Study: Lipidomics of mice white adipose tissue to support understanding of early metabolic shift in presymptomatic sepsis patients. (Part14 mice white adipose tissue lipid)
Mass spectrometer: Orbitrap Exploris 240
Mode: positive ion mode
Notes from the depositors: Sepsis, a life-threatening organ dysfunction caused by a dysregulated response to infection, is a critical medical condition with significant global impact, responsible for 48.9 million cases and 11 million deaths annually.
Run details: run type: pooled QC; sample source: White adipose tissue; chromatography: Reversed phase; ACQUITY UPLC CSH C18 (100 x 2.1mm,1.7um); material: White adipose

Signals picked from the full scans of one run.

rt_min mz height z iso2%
6.19 895.302 9.1e6 - -
6.19 851.390 8.7e6 - -
6.20 816.214 4.0e7 1 34
6.20 871.180 2.2e7 1 81
6.20 851.166 2.2e7 1 33
6.20 299.062 1.8e7 1 17
6.20 371.101 1.8e7 1 15
6.20 429.089 1.0e7 1 -
6.20 285.010 1.0e7 - -
6.21 906.314 5.9e7 - -
6.21 202.078 4.8e7 1 -
6.22 852.335 1.5e7 - -
6.24 907.314 4.7e7 1 48
6.24 894.302 1.4e7 - -
6.28 564.251 1.3e7 1 26
6.31 626.216 6.3e7 1 39
6.35 702.214 2.8e8 1 50
6.35 685.187 7.5e7 1 50
6.35 595.137 6.3e7 1 38
6.35 730.245 1.5e7 1 51
6.35 744.260 9.6e6 - -
6.36 756.554 1.5e7 1 13
6.37 819.172 9.2e6 - -
6.38 836.199 4.8e7 1 66
6.39 782.569 3.2e7 1 14
6.39 912.197 1.7e7 1 70
6.41 698.499 1.4e7 1 14
6.41 754.562 1.4e7 1 -
6.50 626.216 4.9e7 1 40
6.51 760.201 1.1e7 1 56
6.57 723.143 1.2e7 - -
6.57 202.078 1.1e7 1 -
6.59 702.214 7.9e8 1 53
6.59 595.137 1.6e8 1 40
6.59 667.177 7.7e7 1 47
6.59 685.187 4.1e7 1 51
6.59 651.146 1.4e7 1 51
6.59 579.106 1.1e7 1 42
6.60 728.230 1.5e7 1 -
6.60 563.074 1.4e7 1 36
6.61 730.245 5.8e7 1 47
6.61 744.260 1.5e7 1 57
6.61 707.169 1.4e7 1 -
6.69 756.554 5.5e7 1 13
6.70 646.481 1.0e7 1 9
6.72 744.554 9.3e6 1 12
6.75 782.569 1.3e7 1 14
6.76 696.497 2.6e7 1 11
6.78 703.575 1.1e8 1 11
6.81 836.199 1.5e7 1 62
6.88 806.569 5.8e7 1 19
6.91 912.197 1.9e7 1 74
7.18 772.292 4.2e7 1 54
7.21 800.322 9.9e6 1 54
7.22 744.260 1.3e9 1 53
7.22 667.176 2.1e7 1 49
7.22 202.078 1.1e7 - -
7.25 732.554 1.0e8 1 12
7.25 760.201 2.1e7 1 58
7.25 790.247 1.1e7 1 49
7.27 536.165 2.7e7 1 31
7.39 764.522 1.0e7 1 17
7.40 782.569 2.1e8 1 14
7.55 816.263 2.3e7 1 58
7.55 873.160 9.8e6 - -
7.56 760.201 2.8e8 1 59
7.56 880.262 4.3e7 1 68
7.56 884.260 8.9e6 - -
7.58 857.185 1.2e7 - -
7.58 858.186 1.1e7 1 48
7.59 852.230 1.8e8 1 66
7.59 908.293 2.9e7 1 68
7.59 817.194 2.4e7 1 65
7.59 894.277 1.8e7 1 63
7.60 836.199 1.9e7 1 64
7.60 686.219 1.1e7 1 52
7.61 883.261 1.5e7 - -
7.62 808.585 3.9e7 1 15
7.69 758.569 3.1e8 1 13
7.69 776.232 1.8e8 1 59
7.69 741.195 1.1e8 1 61
7.69 804.264 3.1e7 1 -
7.69 669.156 2.3e7 1 49
7.69 807.262 9.4e6 - -
7.70 797.162 9.5e6 1 68
7.70 781.187 8.9e6 1 56
7.72 819.280 9.9e6 1 36
7.73 806.263 1.9e7 - -
7.88 700.234 3.2e8 1 52
7.88 728.266 1.0e7 1 53
7.92 852.230 1.7e7 1 67
7.94 784.585 1.1e8 1 13
7.94 880.261 1.1e7 1 58
7.97 740.522 1.0e7 1 15
8.07 890.233 2.3e7 1 34
8.07 925.173 1.5e7 - -
8.07 926.171 1.5e7 1 -
8.07 969.319 9.3e6 - -
8.07 203.086 9.1e6 - -
8.08 952.301 9.0e7 - -
